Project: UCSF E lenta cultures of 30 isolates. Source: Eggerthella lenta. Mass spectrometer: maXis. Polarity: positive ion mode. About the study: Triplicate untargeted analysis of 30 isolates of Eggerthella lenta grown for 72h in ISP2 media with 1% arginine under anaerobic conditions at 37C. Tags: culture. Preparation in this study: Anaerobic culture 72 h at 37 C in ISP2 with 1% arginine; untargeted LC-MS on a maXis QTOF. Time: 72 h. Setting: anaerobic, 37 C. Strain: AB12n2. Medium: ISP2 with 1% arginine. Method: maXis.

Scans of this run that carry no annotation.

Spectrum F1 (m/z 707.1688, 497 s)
97.068	2
123.041	7
137.061	4
193.082	3
195.003	2
207.033	3
225.042	4
250.988	2
266.999	2
275.737	3
297.081	3
300.055	4
355.068	2
357.070	6
358.071	3
371.102	5
371.166	3
372.105	3
373.101	9
399.200	2
401.183	4
403.205	2
445.111	4
704.355	3
705.365	3
705.401	2
705.463	2
707.170	100

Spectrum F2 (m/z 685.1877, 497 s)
137.057	22
147.064	28
149.044	62
207.032	51
208.032	19
223.065	65
225.041	90
227.042	26
267.000	66
281.053	22
285.010	55
297.083	31
299.065	38
341.023	32
343.018	19
355.072	95
356.074	37
357.066	19
359.029	71
360.026	25
371.102	89
372.102	29
373.091	26
429.092	100
430.089	38
431.087	43
445.118	32
683.356	26

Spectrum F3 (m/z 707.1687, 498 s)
109.100	1
123.041	2
123.083	2
137.060	2
149.044	2
181.083	2
207.031	3
223.064	3
224.063	2
225.061	2
268.002	1
268.994	2
281.052	2
285.008	3
286.008	2
287.005	2
299.067	2
301.061	2
329.152	2
355.071	3
356.078	2
357.070	2
371.103	4
373.095	5
374.099	2
447.120	2
705.569	2
707.170	100

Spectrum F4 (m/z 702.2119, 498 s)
83.088	19
121.061	19
123.041	44
149.044	26
191.001	17
207.031	63
223.063	38
224.065	17
225.042	56
225.075	21
265.019	21
267.000	31
268.984	27
281.051	29
282.047	18
285.011	44
297.082	27
299.061	62
355.068	78
371.099	100
372.094	24
373.098	28
429.090	37
430.087	20
445.123	29
446.119	20
447.112	32
699.559	20

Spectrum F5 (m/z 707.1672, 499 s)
107.090	5
123.041	16
179.068	4
181.088	4
181.124	5
197.079	5
211.093	4
223.064	5
239.086	4
253.105	4
300.079	4
329.160	5
345.152	4
349.216	4
355.071	4
365.201	5
371.100	5
372.099	6
395.170	4
407.245	5
429.087	4
431.079	4
431.103	4
433.198	4
622.036	4
705.337	5
705.551	4
707.167	100

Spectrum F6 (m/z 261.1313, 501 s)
97.064	20
103.038	50
121.099	48
137.008	100
141.095	56
162.071	65
170.133	61
185.073	65
187.076	61
203.062	46
231.018	57
232.016	31

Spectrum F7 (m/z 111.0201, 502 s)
76.932	3
79.000	36
79.998	5
83.996	15
84.042	4
84.945	5
84.993	7
87.006	4
88.004	100
89.001	18
91.003	7
97.009	69
98.006	12
98.962	3
100.013	20
101.012	4
106.016	45
107.010	11
108.922	3
109.019	6

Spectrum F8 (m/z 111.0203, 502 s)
78.998	56
79.997	12
80.994	3
83.998	13
84.045	2
88.004	100
89.003	39
91.010	3
93.001	10
97.009	94
98.002	28
99.007	9
100.014	26
101.011	12
101.991	3
104.950	3
106.015	60
107.013	11
108.846	4
108.876	2
109.016	9

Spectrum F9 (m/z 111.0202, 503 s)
78.999	27
79.996	5
84.058	2
84.995	3
88.004	80
88.057	3
89.005	10
92.005	4
97.009	100
98.004	20
98.999	5
99.035	3
100.013	20
101.012	9
106.015	26
109.021	12

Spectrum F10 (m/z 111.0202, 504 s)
78.999	32
79.996	7
82.996	3
83.995	7
84.992	4
86.940	2
87.984	3
88.005	100
88.081	5
89.004	21
89.891	3
91.007	19
94.041	4
96.008	3
96.853	3
97.009	99
97.052	5
98.006	25
98.962	6
99.000	11
99.892	3
100.014	33
105.886	5
106.014	30
107.012	3
108.995	4
109.019	5

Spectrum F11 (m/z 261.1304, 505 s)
98.964	12
101.057	4
111.080	12
113.059	10
124.083	11
135.982	11
145.037	11
181.027	7
189.133	13
192.981	14
261.131	100

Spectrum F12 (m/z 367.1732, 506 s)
101.061	33
109.103	40
123.042	95
137.058	64
138.065	33
164.080	37
181.084	83
183.062	26
192.069	27
193.083	36
197.076	61
209.079	29
221.156	35
223.092	39
237.103	60
248.984	26
249.187	28
255.117	29
275.178	26
279.122	27
284.300	43
284.323	27
291.227	27
307.156	43
355.081	29
365.125	25
365.195	93
367.175	100
